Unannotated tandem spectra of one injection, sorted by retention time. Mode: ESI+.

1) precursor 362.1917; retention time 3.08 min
89.0601 [54];
90.0649 [22];
133.0865 [46];
133.1084 [12];
144.0755 [11];
144.9533 [14];
166.0893 [30];
177.1072 [12];
179.1098 [20];
188.0984 [12];
210.1128 [16];
223.1467 [22];
228.1245 [12];
238.8701 [12];
245.0710 [12];
251.1295 [11];
283.1799 [21];
292.0612 [15];
297.2145 [12];
338.1748 [35];
338.6799 [13];
351.1999 [27];
351.7004 [61];
352.2028 [14];
359.6815 [45];
360.1877 [92];
362.1922 [999]

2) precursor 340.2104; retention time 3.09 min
87.0462 [132];
89.0596 [807];
89.0892 [106];
102.0659 [89];
114.0640 [80];
117.0913 [54];
133.0879 [999];
134.0924 [136];
146.0948 [115];
151.0985 [130];
155.0978 [75];
157.0700 [51];
157.0935 [93];
167.0137 [50];
175.0953 [151];
177.0890 [66];
177.1128 [319];
178.1198 [73];
199.1196 [55];
219.1191 [106];
221.1394 [78];
221.1709 [53];
221.2052 [52];
254.9089 [74];
277.8551 [61];
283.1801 [65];
286.9093 [52];
331.0206 [50]

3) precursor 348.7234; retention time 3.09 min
89.0594 [786];
90.0630 [147];
95.0492 [58];
102.0614 [95];
107.0710 [67];
133.0849 [999];
133.1122 [79];
146.0980 [116];
166.0911 [176];
177.1132 [413];
191.0563 [56];
193.0499 [55];
199.1216 [57];
221.1375 [137];
230.1615 [87];
254.1427 [69];
260.1060 [66];
265.0880 [55];
283.1757 [149];
289.1322 [61];
293.0827 [56];
296.1897 [57];
302.8889 [69];
310.8659 [70];
311.1918 [66];
340.2094 [269];
340.7072 [58];
347.0216 [58]

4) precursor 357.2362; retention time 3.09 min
89.0597 [839];
107.0727 [407];
133.0865 [999];
177.1117 [612];
182.0707 [345];
196.0897 [394];
206.1097 [371];
207.0555 [410];
210.1202 [355];
227.1746 [322];
232.1284 [648];
233.0687 [400];
237.0323 [335];
240.1154 [530];
243.9028 [475];
265.1685 [329];
272.8914 [319];
284.1352 [345];
307.1794 [335];
321.1235 [491];
328.1660 [364];
330.9276 [319];
337.1636 [358];
339.8652 [351];
340.7168 [439];
348.7297 [452];
351.2045 [742];
355.2837 [592]

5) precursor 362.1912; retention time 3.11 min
89.0612 [275];
90.0836 [223];
105.0345 [235];
115.0724 [329];
123.0238 [246];
124.0795 [409];
133.0853 [999];
134.0861 [226];
154.0289 [183];
155.1003 [269];
161.0590 [375];
167.0722 [192];
173.1189 [249];
175.0997 [215];
178.1150 [232];
179.1272 [215];
184.1357 [209];
228.0763 [238];
245.0726 [332];
246.0690 [195];
281.8454 [386];
309.1884 [195];
315.2213 [180];
332.2256 [183];
343.0325 [189];
351.6956 [332];
360.2097 [198];
362.1926 [332]

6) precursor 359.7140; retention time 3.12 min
89.0586 [730];
103.0767 [144];
131.0693 [157];
133.0850 [999];
155.1005 [291];
169.0186 [164];
171.0882 [149];
177.1140 [364];
183.0350 [121];
195.1263 [140];
227.1361 [200];
227.1784 [278];
228.1771 [153];
239.1501 [170];
243.1479 [187];
246.0606 [185];
252.8976 [237];
261.0421 [121];
263.0820 [207];
272.8740 [159];
287.8721 [217];
295.2328 [164];
304.0750 [256];
311.8974 [185];
321.3929 [155];
323.1713 [174];
328.0963 [159];
329.1841 [151]

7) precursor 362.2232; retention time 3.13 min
85.0289 [24];
87.0453 [23];
89.0600 [855];
90.0634 [58];
91.0750 [22];
102.0685 [76];
107.0535 [23];
107.0732 [27];
111.0782 [28];
113.0611 [23];
117.0930 [25];
124.0819 [60];
133.0865 [999];
134.0944 [34];
146.0958 [62];
155.0983 [110];
177.1122 [851];
178.1164 [48];
195.1219 [40];
199.1189 [48];
221.1397 [191];
239.1441 [26];
243.1496 [22];
265.1617 [41];
283.1735 [157];
284.1781 [28];
351.2108 [23];
362.2223 [34]

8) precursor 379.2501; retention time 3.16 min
89.0604 [976];
103.0751 [361];
117.0938 [417];
133.0596 [314];
133.0865 [999];
135.1022 [492];
145.0284 [483];
157.0815 [413];
166.0930 [685];
177.1128 [661];
186.8747 [464];
197.1138 [563];
210.1113 [535];
221.1315 [436];
262.1243 [380];
276.1526 [647];
277.0960 [581];
277.8503 [431];
311.1961 [488];
312.8915 [464];
318.7023 [380];
347.2557 [422];
355.1565 [497];
362.2197 [478];
362.2496 [333];
371.9349 [422];
373.2126 [441];
377.2510 [314]

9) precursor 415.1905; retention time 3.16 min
138.1029 [426];
167.0710 [680];
189.0446 [950];
201.1249 [541];
225.0676 [377];
233.0725 [410];
246.1077 [352];
251.0802 [999];
263.1553 [475];
269.1008 [442];
269.9139 [672];
277.0899 [442];
281.0276 [688];
295.1853 [876];
298.8541 [623];
302.2077 [623];
309.9154 [360];
350.8805 [426];
358.8938 [885];
365.8566 [844];
370.1678 [680];
378.8702 [705];
390.6968 [753];
391.1722 [344];
392.6882 [524];
408.9082 [934];
413.3107 [623];
413.3698 [451]

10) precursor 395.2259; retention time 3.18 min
89.0597 [941];
90.0604 [60];
117.0926 [46];
131.0688 [55];
133.0861 [999];
134.0895 [181];
144.0754 [166];
155.0978 [79];
166.0897 [258];
167.0975 [57];
177.1124 [611];
177.1399 [52];
178.1153 [91];
179.1131 [43];
188.1026 [270];
199.0919 [45];
210.1232 [46];
217.1082 [42];
221.1379 [230];
232.1311 [119];
261.1295 [59];
265.1586 [53];
283.1765 [241];
284.1753 [50];
327.2004 [136];
347.1750 [42];
375.1972 [41];
395.2225 [100]

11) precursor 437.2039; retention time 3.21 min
139.0512 [116];
189.0415 [340];
196.0960 [75];
207.0553 [170];
218.1005 [105];
220.0967 [71];
234.0724 [96];
240.1059 [101];
251.0796 [563];
253.0120 [76];
277.0987 [386];
333.9475 [87];
358.9163 [76];
359.1862 [94];
370.1718 [105];
370.6663 [88];
392.1879 [76];
401.8807 [94];
403.2119 [857];
403.7047 [111];
404.2138 [245];
406.2159 [119];
414.0898 [103];
414.2018 [999];
414.7028 [635];
415.2046 [128];
416.2090 [141];
435.2319 [100]

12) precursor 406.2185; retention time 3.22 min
89.0592 [72];
90.0613 [26];
117.0964 [27];
133.0887 [233];
166.0909 [34];
175.0956 [26];
177.1154 [103];
221.1371 [29];
223.1501 [28];
227.0992 [24];
232.1276 [31];
239.1303 [25];
254.1511 [27];
255.1462 [23];
276.1534 [37];
283.1728 [38];
298.1721 [30];
314.8416 [29];
327.2044 [30];
350.8634 [23];
373.7146 [29];
386.8874 [30];
395.1869 [24];
395.2281 [102];
403.7097 [100];
404.2148 [72];
404.2616 [31];
406.2191 [999]

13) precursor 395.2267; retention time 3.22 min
89.0605 [530];
117.0898 [176];
133.0856 [999];
144.0758 [242];
161.1108 [183];
177.0922 [150];
177.1138 [572];
199.0973 [187];
232.9963 [282];
235.0726 [240];
235.1436 [218];
236.0663 [176];
253.1580 [147];
256.1202 [187];
259.0486 [189];
265.1653 [330];
269.2022 [145];
283.1734 [288];
284.1853 [200];
292.8508 [161];
306.9210 [224];
308.8955 [165];
341.2327 [169];
349.1967 [183];
375.0742 [271];
377.1328 [211];
393.2089 [436];
393.2962 [330]

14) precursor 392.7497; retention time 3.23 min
89.0583 [411];
133.0863 [999];
177.1108 [409];
178.1148 [249];
205.0890 [174];
227.1845 [150];
229.0320 [185];
233.1641 [180];
237.1251 [205];
245.1810 [156];
252.1723 [152];
279.1590 [145];
294.9085 [191];
302.3004 [130];
303.0464 [211];
327.2049 [114];
329.1808 [145];
332.2223 [95];
347.1682 [154];
347.1855 [167];
352.0493 [150];
364.9181 [114];
376.2790 [134];
376.9290 [114];
384.2723 [249];
385.1172 [169];
390.8882 [106];
391.1600 [213]

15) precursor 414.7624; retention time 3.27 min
89.0595 [982];
90.0614 [150];
102.0666 [307];
133.0864 [999];
136.0052 [113];
155.1008 [168];
175.0968 [325];
177.1127 [735];
188.0928 [133];
199.1270 [129];
210.1168 [131];
219.1164 [115];
235.0976 [109];
239.1473 [128];
243.1526 [102];
250.1482 [115];
254.1440 [173];
283.1775 [264];
286.1540 [124];
305.1632 [131];
311.8844 [95];
340.8739 [142];
347.0251 [107];
350.9757 [98];
361.0960 [112];
378.8732 [112];
390.8541 [141];
397.2424 [123]

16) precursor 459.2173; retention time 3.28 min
87.0500 [440];
145.0175 [505];
151.0335 [505];
189.0443 [435];
195.0596 [612];
198.1384 [639];
218.1009 [548];
227.0319 [451];
233.0676 [575];
251.0823 [999];
263.1822 [537];
285.0619 [672];
305.0496 [494];
321.8803 [628];
370.8887 [451];
386.8858 [424];
405.9644 [677];
419.1886 [435];
425.1463 [446];
425.2279 [478];
425.3928 [542];
425.7350 [612];
438.1960 [413];
440.2567 [591];
441.2265 [516];
442.8452 [532];
450.2497 [709];
457.2419 [462]

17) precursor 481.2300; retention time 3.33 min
89.0588 [587];
111.0388 [324];
133.0854 [999];
180.0760 [339];
195.1194 [303];
221.1400 [324];
233.0674 [309];
243.1215 [373];
248.1261 [303];
270.9155 [409];
294.0807 [296];
303.1172 [296];
334.0075 [312];
350.6856 [299];
350.8790 [342];
352.8829 [339];
395.1963 [309];
405.1383 [312];
414.1985 [397];
429.8506 [434];
447.2278 [348];
450.2884 [296];
458.2286 [810];
458.7334 [446];
459.2227 [373];
460.2313 [571];
462.2521 [538];
472.2578 [999]

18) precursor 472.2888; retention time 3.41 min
87.0418 [27];
89.0598 [474];
102.0698 [53];
112.0503 [26];
131.0713 [90];
133.0870 [999];
134.0882 [29];
155.0976 [55];
175.0941 [39];
177.1127 [671];
195.1222 [42];
199.1240 [113];
221.1374 [215];
221.1766 [23];
222.1477 [33];
239.1512 [56];
243.1503 [23];
263.1454 [39];
265.1688 [89];
283.1744 [92];
314.1796 [25];
327.1991 [63];
353.2095 [30];
354.2490 [29];
355.1647 [28];
367.1488 [28];
385.0518 [34];
397.2441 [26]

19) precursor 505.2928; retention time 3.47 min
89.0599 [302];
95.0229 [67];
117.0863 [75];
133.0867 [999];
165.0657 [81];
177.1182 [156];
186.0766 [64];
221.1314 [85];
230.1565 [71];
262.8526 [89];
283.1688 [71];
287.1709 [77];
298.1646 [79];
305.9372 [90];
311.1447 [78];
328.8925 [108];
335.8660 [70];
356.6577 [72];
366.2292 [71];
378.3815 [72];
434.7668 [68];
460.2899 [133];
460.9408 [80];
469.8453 [73];
480.2484 [79];
488.2214 [71];
503.2714 [107];
505.2864 [296]

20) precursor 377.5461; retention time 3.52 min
89.0599 [570];
131.0636 [96];
133.0866 [999];
134.0866 [126];
152.0592 [103];
155.1016 [206];
174.0739 [187];
175.0877 [96];
177.1122 [272];
189.0424 [155];
196.0871 [123];
207.0538 [205];
210.1172 [106];
218.0977 [183];
219.1069 [90];
221.1370 [167];
233.0684 [372];
240.1133 [368];
251.0803 [212];
262.1237 [90];
277.0972 [366];
284.1354 [173];
303.1182 [124];
321.1258 [124];
372.1994 [142]

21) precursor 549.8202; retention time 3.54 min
89.0597 [509];
90.0661 [130];
113.9618 [77];
115.9637 [111];
117.0890 [72];
131.0700 [195];
133.0877 [999];
166.0901 [110];
177.1115 [528];
210.1158 [111];
219.1259 [74];
221.1378 [321];
232.1309 [120];
240.1203 [80];
259.1093 [80];
266.0073 [71];
283.1826 [145];
318.8514 [77];
349.7546 [72];
406.4668 [82];
464.2823 [73];
509.4993 [71];
524.3601 [95];
526.9990 [149];
527.4829 [75];
540.5197 [95];
547.3340 [76];
547.7322 [85]

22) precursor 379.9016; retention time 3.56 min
89.0594 [530];
102.0684 [59];
107.0709 [57];
115.0749 [38];
133.0863 [999];
134.0857 [57];
146.0898 [42];
155.0987 [64];
159.0982 [44];
168.1082 [50];
175.0976 [72];
176.1004 [37];
177.1128 [204];
178.1149 [43];
185.1244 [49];
193.1077 [50];
195.1226 [48];
210.1155 [49];
221.1407 [157];
221.2139 [57];
232.1440 [41];
265.1716 [65];
276.9492 [54];
283.1756 [170];
283.2160 [40];
327.1971 [67];
368.8776 [54];
372.7342 [47]

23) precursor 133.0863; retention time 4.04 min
86.0986 [999]

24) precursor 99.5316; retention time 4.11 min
81.5189 [313];
88.0218 [839];
90.7677 [51];
97.0276 [999]

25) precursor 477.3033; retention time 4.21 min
117.9981 [34];
133.0837 [76];
177.1121 [24];
189.0418 [32];
206.1348 [37];
207.0524 [51];
252.0715 [24];
277.0954 [24];
339.1915 [28];
358.2007 [28];
360.1198 [33];
361.2847 [40];
372.8062 [38];
393.1828 [24];
397.3167 [26];
402.2025 [24];
410.1677 [25];
411.8891 [31];
420.7259 [26];
453.1978 [30];
457.3549 [35];
460.0064 [47];
461.6656 [42];
462.9136 [27];
472.8035 [29];
474.3359 [30];
475.2909 [46];
477.3053 [999]

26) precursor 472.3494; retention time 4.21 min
103.0790 [279];
117.0948 [236];
124.0760 [185];
147.1280 [145];
148.1131 [144];
166.0888 [153];
174.1193 [175];
188.1002 [171];
196.0909 [211];
199.9836 [145];
203.0284 [169];
205.0124 [134];
223.1519 [160];
226.0396 [132];
233.0683 [158];
248.9256 [246];
278.2195 [144];
338.8849 [169];
359.2563 [140];
393.8718 [136];
402.8638 [180];
422.3840 [163];
431.2196 [160];
434.2049 [137];
437.2274 [145];
457.3377 [161];
469.2761 [172];
472.3518 [999]

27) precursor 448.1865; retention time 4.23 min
87.0865 [221];
103.0729 [314];
117.0914 [281];
133.0855 [349];
147.1006 [161];
171.0023 [149];
177.1120 [607];
184.0973 [124];
184.1223 [164];
187.1478 [113];
205.0060 [231];
214.9854 [156];
232.9339 [145];
233.0045 [167];
251.0072 [213];
256.9962 [188];
263.1637 [130];
265.1636 [138];
275.0102 [140];
276.0142 [136];
307.0313 [136];
328.9965 [113];
359.9021 [117];
409.0228 [138];
433.2970 [127];
439.1813 [125];
439.3232 [117];
448.1819 [999]

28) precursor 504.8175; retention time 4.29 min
87.0817 [103];
89.0595 [765];
103.0757 [839];
111.0719 [119];
117.0901 [183];
131.1129 [112];
133.0853 [999];
147.1011 [235];
159.1022 [133];
161.1233 [240];
174.0766 [103];
177.1147 [549];
195.1104 [202];
221.1400 [172];
232.1353 [136];
235.1550 [126];
239.1417 [125];
246.1464 [154];
251.0751 [136];
283.1801 [176];
286.1679 [104];
327.2024 [175];
329.8950 [118];
371.2274 [151];
382.8566 [123];
441.2648 [113];
451.2584 [117];
502.3461 [190]

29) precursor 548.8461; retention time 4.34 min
87.0463 [471];
103.0733 [999];
104.0866 [372];
117.0910 [319];
131.0670 [375];
133.0822 [359];
140.0664 [303];
147.1018 [696];
147.1489 [305];
168.1059 [271];
177.1197 [362];
189.0392 [262];
199.0913 [313];
206.1355 [369];
224.1329 [437];
236.9065 [271];
253.1673 [305];
261.1761 [330];
289.1730 [271];
293.1411 [300];
325.2168 [276];
421.2338 [327];
445.7373 [297];
459.8343 [268];
481.3423 [335];
482.0958 [268];
502.3081 [265];
521.0058 [273]

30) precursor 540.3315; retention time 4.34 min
89.0663 [131];
102.0684 [302];
103.0759 [994];
117.0896 [246];
133.0870 [999];
147.1001 [736];
160.0917 [167];
161.1220 [187];
162.1095 [183];
162.1247 [159];
177.1135 [582];
178.1136 [139];
191.1383 [184];
195.1187 [198];
209.1350 [168];
217.1260 [248];
228.1465 [175];
241.1485 [238];
246.1448 [151];
261.1550 [177];
273.0010 [128];
283.1700 [213];
297.1906 [268];
390.7944 [146];
488.8433 [134];
498.4873 [247];
537.3195 [151];
538.3192 [129]

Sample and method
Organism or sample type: Homo sapiens
Acquired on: maXis
Study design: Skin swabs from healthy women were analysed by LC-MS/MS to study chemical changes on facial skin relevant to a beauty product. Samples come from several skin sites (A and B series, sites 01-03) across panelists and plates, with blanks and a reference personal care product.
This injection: method: C18 reverse phase, ESI positive, maXis; extract: ethanol-water 1:1; clinical group: healthy; material: facial skin swab
Study: Shiseido skin samples
Accession: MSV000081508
